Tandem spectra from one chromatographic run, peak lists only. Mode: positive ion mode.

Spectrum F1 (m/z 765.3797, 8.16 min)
{"masses": [337.1021, 338.1046, 451.2646, 452.2677], "heights": [33, 7, 100, 30]}

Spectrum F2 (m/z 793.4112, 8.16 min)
{"masses": [225.0741, 337.1004, 347.3107, 365.1333, 366.1354, 369.2933, 451.2646, 452.2681, 453.2672, 479.2560, 775.5361], "heights": [4, 7, 4, 75, 21, 5, 100, 22, 4, 8, 9]}

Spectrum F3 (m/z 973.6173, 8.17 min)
{"masses": [105.0686, 133.0671, 133.0861, 213.1468, 227.1127, 227.1692, 230.2182, 231.0283, 232.9145, 247.2087, 352.1814, 366.7208, 390.2523, 428.6954, 440.4872, 442.3843, 499.3748, 528.7475, 600.9187, 603.3666, 615.4124, 615.4557, 645.3163, 655.2852, 663.3429, 669.3361, 684.7955, 816.0184, 889.3865, 915.5000, 952.6473, 953.6593, 956.0005, 969.4649, 971.5637, 973.6143], "heights": [4, 4, 4, 4, 5, 4, 4, 4, 4, 4, 4, 4, 4, 4, 4, 4, 5, 6, 4, 5, 4, 4, 4, 5, 4, 4, 4, 4, 4, 4, 12, 11, 4, 4, 6, 100]}

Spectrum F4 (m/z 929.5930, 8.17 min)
{"masses": [133.0831, 149.0515, 164.9182, 175.1398, 193.1169, 195.1017, 227.1257, 241.0460, 271.1455, 276.1738, 285.8164, 323.2554, 328.8497, 329.2445, 331.8736, 337.0977, 389.2976, 451.2614, 452.2770, 479.2387, 497.2519, 499.3715, 500.3906, 557.5279, 574.2751, 615.4130, 616.4332, 803.9248, 807.2949, 812.4467, 852.3745, 883.6339, 908.6437, 909.5967, 927.4489, 929.5925], "heights": [6, 9, 4, 4, 3, 5, 6, 3, 5, 5, 4, 4, 4, 5, 5, 14, 5, 5, 5, 4, 4, 36, 9, 4, 5, 5, 3, 4, 4, 4, 3, 3, 4, 4, 20, 100]}

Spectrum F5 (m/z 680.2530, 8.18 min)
{"masses": [337.1027, 338.1049, 365.1342, 366.1379], "heights": [49, 12, 100, 22]}

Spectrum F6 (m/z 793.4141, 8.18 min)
{"masses": [337.1024, 338.0983, 365.1339, 366.1427, 367.1516, 369.2964, 451.2647, 452.2703, 477.2437, 478.2520, 775.5222, 777.5269, 791.4515, 791.5415], "heights": [8, 5, 57, 12, 5, 13, 100, 23, 8, 5, 11, 4, 7, 5]}

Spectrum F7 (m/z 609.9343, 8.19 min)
{"masses": [97.0638, 117.0886, 157.1130, 173.1171, 175.1285, 176.1357, 177.1088, 186.1198, 195.0356, 233.1728, 244.1562, 255.2040, 267.1530, 291.2139, 301.1071, 307.1526, 325.1996, 337.1117, 338.2126, 341.0945, 366.1393, 389.2498, 395.3651, 396.3667, 412.3535, 438.2583, 447.2304, 447.2909, 500.3755, 509.4280, 523.3683, 563.3726, 597.8821, 607.3242, 607.3596, 608.3668], "heights": [10, 34, 10, 10, 52, 16, 13, 7, 8, 50, 17, 9, 10, 11, 12, 9, 12, 8, 8, 8, 8, 15, 100, 33, 8, 9, 8, 10, 12, 8, 9, 8, 11, 9, 12, 57]}

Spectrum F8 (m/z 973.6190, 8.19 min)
{"masses": [85.0980, 95.0447, 131.0657, 133.0798, 177.1110, 185.1814, 229.1391, 273.2031, 293.2183, 331.8710, 365.1326, 379.1783, 397.2037, 401.2467, 405.2123, 423.2242, 450.9958, 459.4129, 468.7152, 474.7226, 489.3010, 498.3530, 606.7909, 649.3334, 662.8088, 677.6758, 684.5558, 702.3547, 879.5886, 886.5206, 951.6226, 952.6429, 953.6509, 954.6537, 970.5054, 973.6171], "heights": [7, 7, 5, 13, 5, 5, 6, 6, 5, 6, 40, 7, 5, 5, 6, 5, 7, 5, 5, 6, 6, 6, 5, 5, 6, 5, 6, 5, 5, 5, 6, 33, 14, 9, 5, 100]}

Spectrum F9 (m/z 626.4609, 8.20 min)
{"masses": [85.0247, 89.0550, 105.0289, 127.0335, 135.1139, 145.1025, 159.1134, 161.1267, 165.1243, 169.0214, 171.1131, 173.1249, 175.1131, 177.1144, 185.1589, 213.1587, 215.1389, 239.1798, 253.1880, 299.2440, 303.2258, 325.1946, 326.1949, 331.1689, 337.1030, 369.3408, 393.3490, 394.3574, 395.3641, 396.3694, 411.3603, 412.3634, 413.3857, 429.3730, 499.1919, 547.3114], "heights": [13, 18, 12, 9, 19, 10, 36, 10, 10, 18, 12, 15, 16, 11, 11, 16, 15, 22, 14, 15, 15, 30, 10, 13, 45, 13, 90, 16, 54, 13, 100, 52, 13, 13, 14, 10]}

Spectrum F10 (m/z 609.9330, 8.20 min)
{"masses": [111.1245, 115.1183, 117.0861, 127.0717, 133.0814, 133.1016, 139.1063, 157.1190, 163.0683, 164.9135, 175.1320, 199.1775, 227.1797, 233.1719, 234.1751, 245.2236, 261.0995, 269.1278, 291.2103, 297.2328, 311.1480, 313.2694, 325.1957, 337.1050, 349.2537, 365.1298, 389.2510, 395.3666, 396.3710, 407.2990, 433.1768, 435.3232, 447.2859, 607.3096, 608.3639, 608.4129], "heights": [13, 14, 27, 13, 17, 13, 15, 12, 12, 20, 48, 11, 12, 57, 26, 12, 17, 12, 29, 13, 23, 12, 11, 25, 16, 14, 24, 100, 39, 12, 11, 15, 26, 15, 76, 12]}

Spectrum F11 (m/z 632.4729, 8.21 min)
{"masses": [89.0569, 105.0193, 127.1467, 129.0753, 133.0822, 145.0852, 162.1324, 173.1306, 177.1156, 185.0408, 191.1043, 201.0318, 203.0456, 209.1164, 211.0982, 249.1508, 289.2498, 290.2641, 325.2046, 333.2722, 334.2818, 337.1016, 338.0939, 385.2321, 411.1401, 437.3073, 447.2647, 497.2854, 501.2951, 533.3693, 577.3909, 614.4093, 615.4460, 629.4008, 630.3751, 630.8724], "heights": [44, 29, 26, 27, 80, 21, 21, 21, 26, 41, 30, 32, 27, 21, 22, 26, 70, 32, 30, 100, 29, 63, 24, 23, 22, 24, 26, 22, 23, 30, 26, 27, 53, 24, 81, 84]}

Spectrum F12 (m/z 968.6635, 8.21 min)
{"masses": [109.0604, 133.0839, 141.1559, 144.1171, 163.1170, 177.1102, 186.1881, 214.0606, 265.1644, 272.0481, 273.2440, 277.2196, 279.1796, 322.1609, 337.1009, 343.1464, 343.1687, 345.1351, 415.2415, 422.2148, 467.9872, 496.2568, 504.5180, 529.2733, 547.3262, 553.2510, 752.1287, 760.2484, 811.4906, 838.2579, 873.0027, 951.6343, 951.7371, 952.6443, 953.6493, 965.4807], "heights": [7, 23, 8, 7, 7, 10, 7, 10, 8, 7, 17, 7, 8, 8, 9, 12, 9, 13, 11, 11, 9, 8, 7, 9, 8, 7, 7, 8, 10, 7, 7, 100, 9, 52, 14, 10]}

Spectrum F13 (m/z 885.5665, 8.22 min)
{"masses": [105.0672, 108.0438, 109.0857, 117.0672, 117.0856, 123.1161, 165.1272, 169.0230, 170.0244, 173.0933, 177.1077, 183.1133, 221.1503, 239.1112, 249.1431, 275.2106, 283.1433, 293.2071, 309.1822, 337.1011, 369.2991, 383.1133, 390.2367, 399.2363, 471.3593, 543.4279, 545.2574, 545.3484, 575.3585, 577.3165, 813.5000, 843.9832, 864.5746, 865.5941, 882.6764, 885.5658], "heights": [4, 5, 5, 6, 4, 5, 6, 8, 5, 5, 8, 5, 5, 5, 5, 7, 5, 11, 4, 10, 6, 5, 4, 5, 5, 4, 8, 5, 6, 5, 5, 5, 5, 5, 4, 100]}

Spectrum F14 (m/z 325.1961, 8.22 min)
{"masses": [105.0305, 184.2005, 186.2185, 187.2166, 299.1544, 303.1860, 325.1987], "heights": [15, 10, 100, 13, 9, 11, 18]}

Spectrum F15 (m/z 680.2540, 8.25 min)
{"masses": [337.1028, 338.1059, 365.1338, 366.1372], "heights": [52, 9, 100, 22]}

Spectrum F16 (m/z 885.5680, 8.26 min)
{"masses": [105.0653, 149.1800, 167.1048, 170.0141, 179.0846, 189.1120, 229.1421, 230.1358, 230.2148, 239.0211, 293.2073, 338.1083, 347.9249, 369.2920, 402.2525, 411.3565, 421.0751, 440.6880, 454.7119, 469.1934, 473.2310, 481.2498, 503.7357, 567.3178, 567.3699, 621.2992, 678.4449, 680.6550, 695.3071, 769.3711, 779.1001, 864.5955, 865.5841, 883.4395, 883.6015, 885.5662], "heights": [4, 4, 5, 4, 4, 6, 4, 4, 4, 3, 4, 4, 3, 6, 4, 4, 3, 4, 4, 4, 4, 4, 4, 4, 4, 4, 3, 3, 5, 4, 4, 4, 5, 5, 4, 100]}

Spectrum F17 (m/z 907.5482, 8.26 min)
{"masses": [121.0589, 133.0934, 145.0662, 191.1848, 221.0392, 221.1530, 277.2192, 293.1997, 327.1680, 337.1044, 383.2381, 391.2020, 404.1790, 411.3073, 411.3697, 412.3653, 413.3759, 429.3665, 438.4321, 443.2516, 474.2395, 478.2642, 500.4402, 562.3153, 566.0186, 580.7519, 591.2980, 591.4269, 597.1887, 597.2741, 613.3934, 673.7259, 690.3123, 863.5850, 882.4112, 907.5444], "heights": [5, 5, 5, 4, 4, 5, 4, 5, 5, 8, 5, 4, 4, 6, 18, 22, 9, 5, 7, 6, 5, 8, 5, 5, 6, 4, 6, 14, 5, 4, 7, 5, 4, 4, 5, 100]}

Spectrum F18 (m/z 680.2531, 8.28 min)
{"masses": [337.1030, 338.1056, 365.1341, 366.1371], "heights": [50, 12, 100, 18]}

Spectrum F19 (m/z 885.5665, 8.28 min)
{"masses": [90.9727, 133.0920, 134.0850, 161.1140, 177.1075, 195.1366, 219.0454, 229.2057, 241.1879, 295.2169, 309.2374, 338.1100, 343.1622, 367.1086, 379.4612, 389.2051, 425.1783, 432.2336, 455.1717, 458.4317, 466.7231, 480.8788, 489.3510, 553.3077, 568.6110, 575.7781, 625.2845, 721.9685, 753.4680, 756.0436, 771.4610, 864.5824, 866.6107, 882.5212, 883.9781, 885.5691], "heights": [4, 3, 3, 4, 4, 3, 4, 3, 4, 4, 3, 5, 5, 5, 5, 4, 4, 4, 5, 5, 4, 4, 4, 4, 4, 3, 5, 4, 4, 4, 4, 6, 4, 4, 4, 100]}

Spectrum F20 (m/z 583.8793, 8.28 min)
{"masses": [89.0546, 97.0956, 125.1243, 130.1035, 133.0837, 141.1572, 142.0498, 163.0690, 177.1098, 192.1370, 213.0530, 239.1505, 257.0717, 261.0980, 267.1561, 285.2733, 286.2856, 309.0544, 317.2588, 327.0701, 329.2995, 337.1034, 351.1405, 367.1191, 371.1447, 371.2268, 383.1291, 439.1867, 499.2151, 502.8047, 517.1885, 521.2290, 567.4462, 568.4470, 571.4213, 581.8736], "heights": [17, 8, 9, 8, 100, 20, 12, 12, 75, 10, 11, 18, 16, 11, 11, 14, 9, 22, 8, 13, 16, 35, 9, 10, 9, 39, 12, 18, 9, 9, 11, 10, 59, 34, 9, 11]}

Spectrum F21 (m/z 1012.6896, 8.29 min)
{"masses": [133.0835, 185.1853, 229.2178, 248.0795, 273.2425, 283.1794, 338.1011, 374.7589, 411.3662, 412.3810, 421.2411, 495.2486, 506.1914, 514.2877, 515.0135, 528.2119, 542.3405, 565.2995, 571.3564, 591.3572, 617.5342, 636.3748, 642.3131, 661.3679, 673.3571, 769.4514, 796.6626, 855.5196, 897.4238, 995.6704, 995.7643, 996.6618, 997.6718, 1009.4666, 1009.6251, 1012.6788], "heights": [9, 7, 7, 7, 10, 8, 11, 7, 8, 7, 7, 7, 7, 7, 7, 6, 6, 8, 6, 10, 6, 8, 7, 7, 7, 7, 6, 8, 7, 100, 11, 59, 12, 9, 9, 10]}

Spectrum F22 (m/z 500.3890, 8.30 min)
{"masses": [89.0553, 108.0796, 121.0731, 159.1081, 165.0876, 166.1275, 183.1074, 185.0406, 194.0036, 195.0257, 201.0655, 202.1586, 245.1534, 251.1066, 253.2327, 261.1012, 289.2440, 295.2238, 315.1510, 318.2147, 323.0824, 329.1408, 333.2887, 365.1257, 367.0948, 399.3328, 401.2889, 410.3036, 435.3091, 459.2600, 466.3434, 497.2791, 497.3536, 498.2685, 498.3705, 498.8155], "heights": [59, 36, 52, 31, 29, 47, 38, 35, 31, 38, 38, 32, 38, 34, 33, 43, 100, 30, 33, 42, 34, 45, 38, 35, 37, 35, 50, 30, 40, 35, 37, 56, 96, 35, 33, 33]}

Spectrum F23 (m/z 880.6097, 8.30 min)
{"masses": [89.0563, 99.0399, 100.1038, 151.0751, 167.0674, 177.1078, 195.0408, 213.0462, 227.1277, 229.2124, 247.1407, 273.2405, 276.2013, 294.2076, 329.2361, 337.1025, 371.1862, 371.2383, 401.2187, 418.2439, 427.7457, 430.3770, 465.2219, 503.2926, 537.3262, 559.3604, 591.3392, 602.0131, 635.3780, 636.3774, 661.3952, 701.5834, 863.5822, 864.5793, 865.5999, 877.5429], "heights": [7, 5, 6, 5, 6, 13, 7, 6, 5, 8, 6, 7, 5, 7, 7, 14, 7, 5, 6, 8, 5, 5, 7, 10, 13, 5, 6, 7, 8, 8, 6, 6, 100, 30, 7, 6]}

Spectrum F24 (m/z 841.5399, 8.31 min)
{"masses": [119.0830, 124.9963, 155.0763, 168.0922, 187.1301, 190.0148, 213.1109, 237.1096, 257.2150, 268.1018, 272.1560, 296.1595, 309.1852, 337.1017, 355.1853, 362.1183, 365.1326, 366.2565, 367.2016, 411.1350, 429.3716, 445.3123, 454.3362, 456.0696, 457.3110, 479.2530, 495.2615, 496.2602, 503.4401, 518.9398, 527.3345, 721.3665, 781.3911, 822.5593, 839.4598, 841.5419], "heights": [5, 4, 4, 4, 4, 5, 4, 4, 4, 6, 4, 4, 6, 6, 6, 6, 4, 5, 5, 7, 6, 7, 5, 5, 5, 5, 10, 6, 5, 5, 5, 8, 8, 6, 6, 100]}

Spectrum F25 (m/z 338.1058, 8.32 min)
{"masses": [150.0874, 178.1253, 195.0873, 224.1248, 225.1258, 336.2502], "heights": [11, 5, 28, 100, 14, 10]}

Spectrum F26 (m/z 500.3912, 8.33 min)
{"masses": [95.0784, 121.0609, 122.0618, 124.9989, 127.0765, 133.0963, 135.0752, 136.0464, 147.0767, 162.0679, 165.0851, 209.0744, 209.1086, 213.1290, 251.1638, 261.0446, 261.0991, 262.1085, 279.0580, 283.2521, 289.2608, 315.1754, 317.1790, 323.0903, 334.2889, 357.2525, 361.2141, 366.3234, 413.1971, 440.3485, 463.3566, 481.3316, 485.3661, 497.2638, 497.3522, 498.3645], "heights": [29, 45, 44, 52, 31, 25, 46, 41, 56, 33, 100, 22, 21, 30, 36, 26, 62, 83, 33, 23, 22, 62, 26, 24, 24, 29, 23, 23, 26, 30, 25, 52, 21, 27, 35, 37]}

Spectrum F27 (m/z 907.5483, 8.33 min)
{"masses": [87.0396, 93.0653, 141.1680, 164.8937, 183.2124, 201.1370, 211.1358, 275.1741, 308.1173, 333.2351, 337.0966, 337.6718, 411.2894, 411.3571, 412.7322, 427.2197, 429.3782, 431.6545, 448.2799, 471.7294, 496.2390, 505.9180, 507.9300, 558.7934, 589.4558, 591.3284, 603.3196, 643.4496, 654.8970, 657.2833, 729.3995, 790.4984, 865.5388, 904.5677, 905.5543, 907.5489], "heights": [4, 4, 3, 3, 3, 3, 3, 3, 3, 3, 5, 3, 3, 11, 3, 3, 5, 4, 3, 3, 3, 3, 3, 3, 3, 5, 3, 3, 3, 4, 3, 4, 3, 3, 7, 100]}

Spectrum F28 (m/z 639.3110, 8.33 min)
{"masses": [109.0972, 309.2746, 325.1972, 326.2044, 337.1023, 338.1076, 637.4203], "heights": [4, 5, 100, 14, 77, 14, 8]}

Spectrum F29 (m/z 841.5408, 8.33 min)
{"masses": [85.0949, 89.0543, 147.0779, 161.1357, 175.1070, 177.1077, 233.0761, 246.9967, 247.2105, 271.1467, 312.1610, 365.1367, 366.1382, 367.1378, 369.2977, 371.2127, 371.2898, 384.1473, 415.2649, 439.1900, 445.3169, 459.5545, 474.3526, 489.3362, 493.3658, 495.2514, 496.2547, 497.2684, 527.2958, 670.3400, 675.8695, 775.4838, 787.5227, 820.5745, 838.6293, 841.5400], "heights": [5, 6, 5, 4, 5, 9, 5, 5, 4, 5, 4, 9, 11, 7, 10, 4, 8, 4, 5, 4, 5, 5, 5, 7, 4, 59, 25, 8, 7, 5, 5, 4, 5, 10, 5, 100]}

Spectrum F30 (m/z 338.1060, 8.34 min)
{"masses": [109.0969, 150.0869, 152.1007, 194.0715, 195.0866, 196.0887, 224.1255, 225.1309, 336.2501], "heights": [5, 20, 7, 4, 16, 5, 100, 8, 13]}

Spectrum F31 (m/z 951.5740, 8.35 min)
{"masses": [82.0598, 105.0654, 207.1322, 219.1102, 223.1544, 226.9861, 241.8164, 247.1506, 255.0898, 283.1786, 293.1992, 319.2213, 329.2377, 343.1493, 345.3257, 347.0797, 373.2658, 377.1917, 411.3512, 477.3087, 479.3321, 495.2519, 514.3054, 533.7271, 591.2809, 593.3292, 613.3160, 616.4051, 631.3854, 637.6564, 667.5410, 688.3292, 813.5430, 935.5648, 944.2448, 951.5754], "heights": [4, 3, 5, 4, 3, 3, 4, 4, 4, 3, 5, 3, 3, 3, 3, 3, 3, 4, 3, 5, 3, 3, 4, 3, 3, 3, 3, 3, 3, 4, 3, 3, 3, 3, 3, 100]}

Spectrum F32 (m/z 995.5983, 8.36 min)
{"masses": [79.0494, 160.1018, 169.1012, 183.1113, 205.1213, 230.2279, 231.0546, 337.1058, 381.2175, 398.1938, 416.1888, 458.2370, 491.2491, 495.2556, 509.2530, 513.2538, 514.8989, 520.5748, 521.2650, 523.3583, 524.3566, 527.2720, 536.2687, 551.8660, 564.3105, 587.8069, 601.4681, 607.2732, 608.9929, 645.6743, 693.3416, 710.8742, 734.9202, 938.4630, 991.5651, 995.6053], "heights": [5, 4, 6, 4, 4, 4, 4, 8, 4, 4, 4, 4, 4, 11, 4, 4, 4, 4, 5, 4, 4, 4, 4, 5, 5, 4, 4, 5, 5, 4, 6, 4, 4, 4, 4, 100]}

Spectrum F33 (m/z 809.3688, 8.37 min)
{"masses": [337.1021, 495.2566, 495.3329, 496.2565, 497.2576, 497.3543, 807.4630, 807.5777], "heights": [28, 100, 7, 32, 11, 7, 5, 6]}

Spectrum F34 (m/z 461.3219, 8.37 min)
{"masses": [121.0960, 129.0607, 131.0773, 135.1111, 137.0856, 141.0293, 142.0534, 145.0952, 149.1259, 149.9587, 151.1007, 156.9498, 158.1058, 161.0898, 171.1390, 175.1084, 178.1595, 181.0922, 185.1262, 191.1136, 199.1431, 209.1194, 215.1077, 227.1405, 229.1240, 230.1630, 235.1471, 240.1099, 285.1895, 315.2204, 342.3188, 413.2511, 425.3291, 459.3055, 459.3581, 461.3211], "heights": [9, 4, 9, 4, 4, 4, 6, 4, 5, 4, 5, 4, 4, 4, 4, 4, 5, 4, 6, 7, 7, 6, 4, 5, 5, 5, 4, 5, 5, 6, 5, 5, 4, 6, 12, 100]}

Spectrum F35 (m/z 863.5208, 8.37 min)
{"masses": [89.0567, 113.0539, 131.0616, 133.0828, 141.1570, 149.0562, 164.9173, 177.1094, 208.8848, 227.1219, 239.1790, 249.8947, 300.1469, 309.1963, 337.1039, 345.2164, 360.0280, 365.1307, 375.2802, 406.8348, 414.3830, 459.2834, 495.2527, 515.2639, 521.3469, 526.8849, 551.3422, 552.3250, 574.7928, 605.4113, 616.3436, 724.4830, 764.5040, 861.4997, 861.5626, 863.5187], "heights": [4, 3, 3, 6, 4, 5, 9, 4, 3, 4, 3, 3, 3, 4, 4, 3, 3, 3, 4, 5, 3, 4, 5, 3, 4, 5, 3, 4, 3, 3, 4, 3, 3, 4, 5, 100]}

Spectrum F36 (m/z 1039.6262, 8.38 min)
{"masses": [183.0033, 191.0739, 209.1641, 233.1683, 284.2349, 298.1675, 367.2325, 411.3614, 413.8636, 431.3900, 439.2609, 440.7154, 462.2562, 469.0424, 483.3680, 499.2580, 559.5837, 565.3082, 589.3326, 603.4996, 640.3199, 641.0815, 641.3244, 642.8153, 644.8108, 649.3848, 670.0085, 713.8739, 721.3715, 724.8541, 729.0273, 765.3137, 783.3473, 1010.2061, 1030.5322, 1039.6317], "heights": [5, 5, 5, 7, 6, 6, 6, 6, 6, 5, 5, 6, 8, 6, 6, 5, 7, 6, 5, 7, 6, 9, 5, 6, 6, 5, 7, 8, 5, 5, 5, 5, 6, 5, 6, 100]}

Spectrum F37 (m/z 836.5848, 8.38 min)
{"masses": [105.0268, 119.0546, 119.0867, 123.0832, 133.0815, 137.1329, 151.1093, 185.1924, 211.1485, 228.1276, 229.2190, 273.2455, 275.0860, 283.0273, 283.1455, 319.2259, 337.1035, 365.1377, 366.1331, 407.1472, 415.2462, 434.1835, 459.2636, 494.2619, 495.2575, 496.2583, 497.2700, 503.2948, 506.3148, 679.3820, 743.4592, 819.5536, 820.5621, 821.5666, 833.5217, 834.5734], "heights": [7, 7, 7, 6, 25, 6, 6, 6, 6, 9, 11, 6, 7, 7, 8, 7, 7, 26, 11, 6, 13, 6, 8, 9, 100, 15, 15, 11, 7, 6, 6, 71, 43, 20, 10, 8]}

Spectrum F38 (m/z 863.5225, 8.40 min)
{"masses": [133.0824, 147.1130, 173.1185, 175.0917, 177.1080, 209.1130, 227.1922, 233.1258, 247.1997, 259.2351, 273.1603, 281.1361, 283.1699, 298.1715, 309.1931, 359.1107, 365.1237, 392.1798, 440.3614, 453.2009, 471.2404, 519.3078, 547.3153, 549.2518, 550.2727, 551.2689, 554.3934, 565.3256, 615.4197, 622.3027, 698.4105, 729.4647, 805.3778, 861.5737, 861.6363, 863.5211], "heights": [3, 3, 3, 3, 2, 4, 3, 2, 2, 3, 2, 4, 4, 3, 2, 3, 2, 2, 2, 2, 2, 2, 2, 3, 3, 2, 2, 2, 6, 2, 2, 2, 3, 2, 2, 100]}

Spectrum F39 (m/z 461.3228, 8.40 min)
{"masses": [124.0845, 133.0959, 134.1002, 145.0975, 147.1148, 149.1288, 153.0876, 158.0495, 163.0987, 171.1391, 172.1387, 180.1066, 183.0805, 187.0772, 188.1487, 189.0994, 215.1346, 219.1021, 219.1303, 221.1501, 228.1423, 231.2011, 239.1714, 280.2113, 287.2673, 288.2455, 303.0853, 306.2119, 324.2794, 337.0985, 339.2987, 391.3312, 397.3521, 458.3512, 459.3142, 461.3217], "heights": [9, 6, 6, 8, 6, 6, 7, 8, 6, 10, 8, 8, 8, 7, 6, 6, 7, 8, 6, 7, 5, 6, 5, 6, 6, 7, 6, 5, 6, 9, 5, 6, 6, 28, 17, 100]}

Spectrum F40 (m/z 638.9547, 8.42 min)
{"masses": [117.0873, 157.0996, 157.1168, 175.1284, 176.1342, 177.1296, 186.1173, 195.1154, 233.1701, 291.2113, 309.2715, 312.2923, 325.1563, 325.1963, 326.2011, 337.1023, 338.1014, 339.1110, 349.2572, 365.1379, 389.2410, 411.3609, 505.3575, 637.4312], "heights": [25, 6, 9, 21, 4, 5, 4, 4, 16, 11, 4, 5, 5, 87, 11, 100, 17, 7, 5, 5, 7, 8, 4, 5]}

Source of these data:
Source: Homo sapiens
Mass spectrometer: maXis
Study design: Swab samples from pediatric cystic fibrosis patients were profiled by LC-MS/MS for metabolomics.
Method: maXis LC-MS/MS
Clinical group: pediatric cystic fibrosis
Dataset: Pediatric CF samples
Accession: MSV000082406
